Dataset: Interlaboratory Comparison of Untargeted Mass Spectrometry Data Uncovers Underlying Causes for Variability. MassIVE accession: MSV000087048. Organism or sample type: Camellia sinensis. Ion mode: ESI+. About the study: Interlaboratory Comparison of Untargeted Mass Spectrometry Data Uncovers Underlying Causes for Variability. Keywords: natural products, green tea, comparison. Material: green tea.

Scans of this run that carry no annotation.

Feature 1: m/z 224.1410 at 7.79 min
strong (>30%): 93.0701 165.0552
medium (5-30%): 79.0539 101.9496 121.0649 166.0548
weak (<5%): 58.0650 94.0719 100.1136 105.0341

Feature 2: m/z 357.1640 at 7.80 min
strong (>30%): 317.2053
medium (5-30%): 105.0373 106.0489 173.0600 182.1313 314.2792 319.2271 319.2461 329.3537 339.1552

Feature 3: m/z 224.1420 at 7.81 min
strong (>30%): 93.0704 165.0547
medium (5-30%): 99.9694 101.9501 105.0332 119.0490 121.0651 142.9785 147.0443 166.0595

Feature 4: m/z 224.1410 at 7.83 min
strong (>30%): 93.0699 121.0662 165.0550
medium (5-30%): 79.0549 101.9506 105.0344 166.0589
weak (<5%): 58.0652 91.0532 100.1150

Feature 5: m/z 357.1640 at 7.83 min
strong (>30%): 88.0213 95.0854 166.0927 236.8567 316.9231 317.2022 317.2190 319.1352 319.2185 326.0972

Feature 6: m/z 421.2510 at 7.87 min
strong (>30%): 146.9822 321.1445
medium (5-30%): 203.0448 221.0562 322.1475 341.1743

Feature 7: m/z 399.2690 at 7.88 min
strong (>30%): 199.0739 299.1609
medium (5-30%): 83.0863 101.0962 143.0109 200.0783 296.2953 357.1454 358.1489
weak (<5%): 300.1624

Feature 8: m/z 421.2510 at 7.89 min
strong (>30%): 321.1429
medium (5-30%): 146.9819 203.0437 221.0563 322.1466 341.1731
weak (<5%): 196.0567

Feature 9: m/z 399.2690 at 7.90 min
strong (>30%): 199.0747 299.1609 357.1475
medium (5-30%): 83.0860 101.0961 143.0109 283.2614 296.2938 358.1475 359.1416

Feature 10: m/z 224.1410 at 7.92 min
strong (>30%): 165.0553
medium (5-30%): 79.0535 93.0705 100.1127 101.9512 121.0649 122.0693 166.0605
weak (<5%): 58.0642 119.0516

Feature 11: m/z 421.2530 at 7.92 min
strong (>30%): 321.1423
medium (5-30%): 146.9847 203.0470 221.0521 255.0951 322.1429 341.1734 343.1288
weak (<5%): 297.0926 407.3142

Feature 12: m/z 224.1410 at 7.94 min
strong (>30%): 93.0708 165.0553
medium (5-30%): 79.0550 94.0721 101.9501 121.0665 166.0582
weak (<5%): 58.0651

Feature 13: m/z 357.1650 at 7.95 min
strong (>30%): 319.1518
medium (5-30%): 91.0542 115.0735 119.0858 121.1053 263.0917 320.1570 320.2272 325.3350 357.1613

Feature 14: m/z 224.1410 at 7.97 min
strong (>30%): 93.0709 165.0554
medium (5-30%): 58.0645 79.0547 100.1147 101.9498 121.0658 166.0587
weak (<5%): 94.0729 119.0496

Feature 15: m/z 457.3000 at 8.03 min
strong (>30%): 129.0557 211.1322 229.1444
medium (5-30%): 83.0857 111.0433 139.0396 147.0625 230.1481 329.2294 439.2675

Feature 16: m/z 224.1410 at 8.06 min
strong (>30%): 93.0708 121.0642 165.0553
medium (5-30%): 79.0546 100.1123 101.9508 166.0581
weak (<5%): 94.0737 119.0497 137.9660

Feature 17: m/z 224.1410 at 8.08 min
strong (>30%): 93.0704 121.0642 165.0554
medium (5-30%): 79.0542 100.1140 101.9509 166.0586
weak (<5%): 119.0538 171.1020 182.9649

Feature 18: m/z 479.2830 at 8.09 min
strong (>30%): 311.2600 441.2995
medium (5-30%): 109.0995 155.0101 171.1041 227.1250 233.1515 237.2229 357.1446 447.2474

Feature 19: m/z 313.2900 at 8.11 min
strong (>30%): 71.0874 81.0695 83.0858 85.1046 91.0569 95.0869 109.1031 123.1160 149.0227 257.2463

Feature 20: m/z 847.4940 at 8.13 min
strong (>30%): 847.4646
weak (<5%): 846.4918 846.5298 847.3676 847.5656

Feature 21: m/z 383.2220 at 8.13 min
strong (>30%): 324.1944 324.3252 325.3325 327.1398
medium (5-30%): 282.1400 283.2618 328.1409 336.3220 343.1326 345.2265

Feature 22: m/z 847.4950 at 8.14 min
strong (>30%): 184.0759 589.4824 591.2338

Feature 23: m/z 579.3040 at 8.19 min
strong (>30%): 353.2663
medium (5-30%): 354.2695
weak (<5%): 341.0520 355.2742

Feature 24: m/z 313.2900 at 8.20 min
strong (>30%): 71.0853 81.0730 83.0862 85.1011 91.0533 95.0855 97.1018 109.1028 149.0220 257.2469

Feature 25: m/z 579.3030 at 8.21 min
strong (>30%): 353.2665
medium (5-30%): 354.2703
weak (<5%): 230.9940 249.0032 341.0500 355.2741

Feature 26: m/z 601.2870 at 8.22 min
strong (>30%): 313.2682 338.2967 505.2697 563.3059

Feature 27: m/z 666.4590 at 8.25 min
strong (>30%): 184.0737
medium (5-30%): 185.0775

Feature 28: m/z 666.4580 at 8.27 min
strong (>30%): 184.0742
medium (5-30%): 185.0744

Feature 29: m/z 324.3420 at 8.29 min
strong (>30%): 57.0685 85.1006 97.1023 101.0594 282.3073 285.1055 296.2975

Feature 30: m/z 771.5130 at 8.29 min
strong (>30%): 184.0741 756.5535
medium (5-30%): 757.5594

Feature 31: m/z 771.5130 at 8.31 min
strong (>30%): 184.0732 756.5498
medium (5-30%): 757.5457
weak (<5%): 754.5228

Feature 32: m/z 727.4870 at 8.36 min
strong (>30%): 133.0885 467.3799 689.3564

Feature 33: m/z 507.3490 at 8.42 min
strong (>30%): 195.0033 424.1466 425.1501 426.1411
medium (5-30%): 176.9902 313.2744 383.1074 385.1226 415.2186 427.1430

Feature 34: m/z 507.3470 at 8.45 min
strong (>30%): 195.0040 424.1452 425.1462 426.1407
medium (5-30%): 176.9935 313.2710 385.1198 425.1642 427.1518 489.2664

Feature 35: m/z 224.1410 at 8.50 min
strong (>30%): 93.0709 165.0547
medium (5-30%): 79.0542 121.0654 166.0585
weak (<5%): 77.0390 99.9686 100.1154 101.9515 137.9601

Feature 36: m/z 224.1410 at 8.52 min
strong (>30%): 121.0651 165.0553
medium (5-30%): 58.0648 79.0553 93.0708 101.9530 143.1136 166.0594
weak (<5%): 119.0487

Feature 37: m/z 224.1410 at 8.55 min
strong (>30%): 165.0546
medium (5-30%): 58.0657 79.0549 93.0706 121.0648 166.0606
weak (<5%): 100.1155 101.9516

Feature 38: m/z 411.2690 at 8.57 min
strong (>30%): 371.1635
medium (5-30%): 372.1661 373.1584

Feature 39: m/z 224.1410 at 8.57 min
strong (>30%): 165.0558
medium (5-30%): 79.0550 93.0709 119.0501 121.0651 166.0587
weak (<5%): 58.0648 100.1140 122.0692 141.9369

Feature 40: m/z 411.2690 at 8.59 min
strong (>30%): 371.1637
medium (5-30%): 372.1636
weak (<5%): 373.1517 373.1705

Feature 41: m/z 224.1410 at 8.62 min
strong (>30%): 93.0698 121.0652 165.0560
medium (5-30%): 79.0550 100.1136 101.9499 166.0515
weak (<5%): 58.0652 99.9703 119.0490

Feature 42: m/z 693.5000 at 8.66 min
strong (>30%): 371.1629
medium (5-30%): 184.0732 185.0831

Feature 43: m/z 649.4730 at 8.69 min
strong (>30%): 184.0768 511.3995 633.3912 633.4216 634.5647

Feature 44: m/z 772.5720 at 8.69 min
strong (>30%): 184.0739
medium (5-30%): 609.4499 610.4537 756.5548 757.5510
weak (<5%): 611.4590 735.4365 754.5259 758.5718

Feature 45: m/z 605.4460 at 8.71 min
strong (>30%): 379.2814
medium (5-30%): 341.0521 379.2489 380.2882 381.2834 587.4635

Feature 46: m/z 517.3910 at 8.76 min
strong (>30%): 125.1331 235.1688 403.0461 479.3126

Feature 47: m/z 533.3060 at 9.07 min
strong (>30%): 195.0036 339.2884
medium (5-30%): 176.9930 269.0399 379.2766 441.2357 493.3301 515.2695 515.2886 516.2739

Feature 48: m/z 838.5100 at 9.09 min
strong (>30%): 613.4808
medium (5-30%): 184.0749 357.1475 421.2222 579.2759 614.4857 615.4960 670.8063 678.6047 824.5688

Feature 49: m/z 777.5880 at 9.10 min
strong (>30%): 184.0740
medium (5-30%): 758.5701 759.5684
weak (<5%): 411.2575 425.2069 467.2874 651.4233 719.4508 760.5861 763.4821

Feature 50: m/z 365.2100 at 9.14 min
strong (>30%): 71.0838 81.0713 87.0463 137.1242 185.0462 203.0530 284.2909 285.1015 324.3347 327.0726

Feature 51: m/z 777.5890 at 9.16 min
strong (>30%): 184.0742
medium (5-30%): 185.0806 758.5695 759.5704
weak (<5%): 595.4652 606.4830 719.4556 760.5740

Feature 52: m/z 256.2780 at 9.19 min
strong (>30%): 88.0756 102.0918 116.1065
medium (5-30%): 86.0601

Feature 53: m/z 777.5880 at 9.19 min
strong (>30%): 184.0737
medium (5-30%): 185.0757 353.2632 606.4979 719.4700 758.5717 759.5682
weak (<5%): 385.1786 587.4709 607.4846

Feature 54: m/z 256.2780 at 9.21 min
strong (>30%): 88.0745 102.0927 172.1702 175.0921 242.2677
medium (5-30%): 74.0595 95.0882 144.1391 229.0650 240.2699

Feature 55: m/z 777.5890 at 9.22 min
strong (>30%): 184.0732
medium (5-30%): 719.4712 758.5668 759.5710
weak (<5%): 425.2162 595.4658 637.4667 680.4626

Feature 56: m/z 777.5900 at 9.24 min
strong (>30%): 184.0738
medium (5-30%): 185.0727 758.5645 759.5646
weak (<5%): 400.4257 417.3752 719.5049 760.5626

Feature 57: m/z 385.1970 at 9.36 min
strong (>30%): 105.0703 149.1343 215.1673 297.2787 324.3271 325.3303 366.3413 367.2941 367.3219 368.3894

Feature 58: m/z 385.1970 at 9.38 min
strong (>30%): 105.0717 107.9678 324.3257 325.3249 343.1304 343.2238 353.2455 366.3303 368.3597 368.3927

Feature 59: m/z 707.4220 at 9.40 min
strong (>30%): 707.3965
weak (<5%): 706.5078 707.3065 707.4858

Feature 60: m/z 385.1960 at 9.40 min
strong (>30%): 105.0686 129.0480 135.1172 247.2435 324.3315 366.3652 367.3283 368.3849 369.3962
medium (5-30%): 151.1507

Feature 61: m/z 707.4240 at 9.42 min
strong (>30%): 707.3978
weak (<5%): 706.5167 707.3103 707.4822

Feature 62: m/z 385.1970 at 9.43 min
strong (>30%): 105.0684 115.0452 119.0859 163.1454 213.1143 227.1811 247.2496 325.3364 341.2926 368.3853

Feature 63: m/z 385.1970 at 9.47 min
strong (>30%): 105.0688 149.0244 161.1331 171.1021 175.2116 297.2812 324.3297 343.1233 345.1745 368.3817

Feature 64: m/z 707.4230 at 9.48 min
strong (>30%): 184.0731 385.1814

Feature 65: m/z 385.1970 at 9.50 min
strong (>30%): 147.1164 149.0222 205.1601 221.1068 324.3270 326.9083 343.1313 343.2909 368.3873
medium (5-30%): 344.1323

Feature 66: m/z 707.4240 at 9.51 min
strong (>30%): 313.2711 385.1774 669.4618

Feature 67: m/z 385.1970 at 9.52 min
strong (>30%): 105.0718 107.9668 123.0827 135.0804 149.0239 179.1801 324.3091 324.3275 343.1344 366.3494

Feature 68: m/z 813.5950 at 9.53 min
strong (>30%): 184.0741 535.2693 536.2708
medium (5-30%): 157.1243 313.2689 425.2140 534.2565 537.2734 591.4988 796.5386

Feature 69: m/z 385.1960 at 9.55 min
strong (>30%): 115.9666 155.1918 247.2446 324.3252 325.3329 326.1837 343.1276 364.1642 367.3080 368.3851

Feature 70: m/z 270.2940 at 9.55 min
strong (>30%): 158.1548
medium (5-30%): 71.0859 159.1557
weak (<5%): 57.0696

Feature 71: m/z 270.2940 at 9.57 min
strong (>30%): 158.1544
medium (5-30%): 71.0861 159.1583
weak (<5%): 57.0695

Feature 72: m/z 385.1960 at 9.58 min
strong (>30%): 95.0867 105.0683 107.9673 135.1168 208.2104 247.2389 248.2424 324.3196 324.3333 368.3871

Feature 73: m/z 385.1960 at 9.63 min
strong (>30%): 105.0702 109.1011 135.0644 146.0988 296.3307 326.1681 343.2220 346.3146 367.3367 368.3778

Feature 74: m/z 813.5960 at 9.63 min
strong (>30%): 535.2690 536.2734
medium (5-30%): 184.0743 355.0683 534.2625 537.2753

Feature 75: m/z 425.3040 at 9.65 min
strong (>30%): 365.1938 385.1779
medium (5-30%): 281.1361 301.1387 315.1239 366.1966 386.1824 387.1783
weak (<5%): 343.1323

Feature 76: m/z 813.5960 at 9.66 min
strong (>30%): 535.2702 536.2748
medium (5-30%): 184.0736 385.1775 534.2587

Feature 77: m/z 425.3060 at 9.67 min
strong (>30%): 365.1932 385.1792
medium (5-30%): 281.1349 301.1408 366.1958 386.1812 387.1771

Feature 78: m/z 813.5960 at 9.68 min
strong (>30%): 535.2709 536.2723
medium (5-30%): 184.0728 425.2138 534.2654 537.2798

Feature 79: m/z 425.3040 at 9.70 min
strong (>30%): 365.1941 385.1783
medium (5-30%): 281.1357 315.1225 366.1974 386.1815 387.1792
weak (<5%): 301.1418 343.1337

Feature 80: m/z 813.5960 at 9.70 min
strong (>30%): 535.2686
medium (5-30%): 184.0742 425.2144 534.2618 536.2744

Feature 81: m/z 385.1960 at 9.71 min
strong (>30%): 105.0699 149.0229 324.3232 366.3382
medium (5-30%): 107.9680 167.0346 297.2769 325.3281 343.1311 367.3476

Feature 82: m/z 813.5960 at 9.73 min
strong (>30%): 535.2692 536.2748
medium (5-30%): 184.0723 534.2621 537.2740

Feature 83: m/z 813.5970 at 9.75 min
strong (>30%): 535.2691 536.2729
medium (5-30%): 184.0752 534.2612 537.2791

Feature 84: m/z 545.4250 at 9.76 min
strong (>30%): 463.1880 505.4211

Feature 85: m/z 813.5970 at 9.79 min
strong (>30%): 535.2708 536.2749
medium (5-30%): 184.0740 534.2622 537.2785

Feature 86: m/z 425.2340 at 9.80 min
strong (>30%): 365.1937 385.1783
medium (5-30%): 366.1978 383.2363 384.2400 385.2293 386.1837
weak (<5%): 281.1377 343.1314 387.1711

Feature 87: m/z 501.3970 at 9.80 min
strong (>30%): 184.8858 269.8706 415.0332 463.1798 463.3824

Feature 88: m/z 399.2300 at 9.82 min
strong (>30%): 57.0690 156.1388 185.0797 199.0719 243.0731 296.2947 300.1444
medium (5-30%): 283.2650 299.1591 357.1460

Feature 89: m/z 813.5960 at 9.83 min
strong (>30%): 535.2700 536.2739
medium (5-30%): 184.0722 383.2346 399.2115 534.2634

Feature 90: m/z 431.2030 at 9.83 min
strong (>30%): 156.1404 243.0727 244.0794 367.2375
medium (5-30%): 57.0704 210.0927 245.0676 311.2935 332.1178 393.2969

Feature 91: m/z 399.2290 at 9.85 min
strong (>30%): 57.0696 156.1403 185.0819 199.0730 243.0690 283.2618 296.2947 299.1599 311.2948 357.1458

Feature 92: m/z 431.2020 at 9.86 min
strong (>30%): 210.0920 243.0737 244.0795 367.2393
medium (5-30%): 71.0836 85.1018 107.9678 156.1391 311.2921 355.2792

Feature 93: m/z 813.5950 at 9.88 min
strong (>30%): 535.2692 536.2729
medium (5-30%): 184.0735 534.2601

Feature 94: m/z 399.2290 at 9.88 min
strong (>30%): 156.1378 185.0810 199.0735 243.0697 283.2646 296.2959 311.2944 357.1470 358.1525 359.2173

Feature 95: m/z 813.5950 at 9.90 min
strong (>30%): 535.2713 536.2717
medium (5-30%): 184.0737 534.2646

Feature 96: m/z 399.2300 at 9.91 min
strong (>30%): 156.1398 185.0816 199.0741 283.2633 296.2916 299.1640 311.2954 357.1456 358.1481
medium (5-30%): 129.0173

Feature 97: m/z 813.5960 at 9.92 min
strong (>30%): 535.2698 536.2730
medium (5-30%): 184.0744 534.2639

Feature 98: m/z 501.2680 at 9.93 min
strong (>30%): 459.2946 461.3590 462.3610 463.1856 463.2785 463.3156 463.3423 463.3733 464.3185

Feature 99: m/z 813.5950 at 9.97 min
strong (>30%): 535.2686 536.2728
medium (5-30%): 184.0728 534.2607 537.2712

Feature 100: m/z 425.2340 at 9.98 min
strong (>30%): 365.1930 385.1776
medium (5-30%): 301.1400 315.1198 343.1305 366.1981 383.2385 384.2418 386.1820 387.2487

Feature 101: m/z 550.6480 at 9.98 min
strong (>30%): 313.1812
medium (5-30%): 371.1634 385.1734 385.1884 386.1842

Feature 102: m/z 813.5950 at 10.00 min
strong (>30%): 535.2694 536.2744
medium (5-30%): 184.0733 534.2607 537.2747

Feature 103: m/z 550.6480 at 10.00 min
strong (>30%): 313.1815 385.1769
medium (5-30%): 239.2365 314.1821 371.1615 386.1856

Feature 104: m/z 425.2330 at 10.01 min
strong (>30%): 365.1925 385.1789
medium (5-30%): 281.1354 301.1416 315.1219 343.1304 366.1995 383.2368 386.1819 387.1776

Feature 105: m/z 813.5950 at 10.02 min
strong (>30%): 535.2690 536.2734
medium (5-30%): 184.0748 355.0716 534.2628

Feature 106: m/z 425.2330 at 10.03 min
strong (>30%): 365.1927 385.1797
medium (5-30%): 281.1363 301.1400 343.1318 366.2012 383.2386 384.2439 386.1825 387.1769

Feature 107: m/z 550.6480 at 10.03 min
strong (>30%): 313.1794
medium (5-30%): 89.0600 294.2748 314.1829 371.1642 385.1775 511.3349

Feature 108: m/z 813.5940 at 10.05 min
strong (>30%): 535.2693 536.2733
medium (5-30%): 184.0738 534.2611 537.2750

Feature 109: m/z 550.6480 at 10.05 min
strong (>30%): 313.1811
medium (5-30%): 263.1992 314.1853 371.1616 385.1618 385.1804 509.4796 511.4860

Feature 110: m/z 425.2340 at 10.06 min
strong (>30%): 365.1929 385.1778
medium (5-30%): 281.1359 301.1370 343.1302 366.1965 369.1493 383.2375 386.1828 387.1766

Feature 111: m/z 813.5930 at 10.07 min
strong (>30%): 535.2704 536.2725
medium (5-30%): 184.0747 534.2633 537.2759

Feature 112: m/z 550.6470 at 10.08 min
strong (>30%): 313.1814
medium (5-30%): 133.0877 263.1978 314.1831 371.1633 385.1759 386.1819 511.3354

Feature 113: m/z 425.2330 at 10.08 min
strong (>30%): 365.1943 385.1780
medium (5-30%): 281.1362 301.1441 315.1218 343.1309 366.1949 383.2424 386.1809
weak (<5%): 344.1327

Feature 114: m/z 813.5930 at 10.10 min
strong (>30%): 535.2704 536.2745
medium (5-30%): 184.0733 534.2633

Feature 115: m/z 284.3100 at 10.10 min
strong (>30%): 88.0768 102.0917 116.1084 240.2347

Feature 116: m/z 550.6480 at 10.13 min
strong (>30%): 313.1810
medium (5-30%): 263.1972 314.1854 385.1778
weak (<5%): 133.0877 371.1622 535.4581

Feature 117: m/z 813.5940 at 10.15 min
strong (>30%): 535.2684 536.2712
medium (5-30%): 184.0727 534.2629

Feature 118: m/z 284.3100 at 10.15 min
strong (>30%): 240.2341
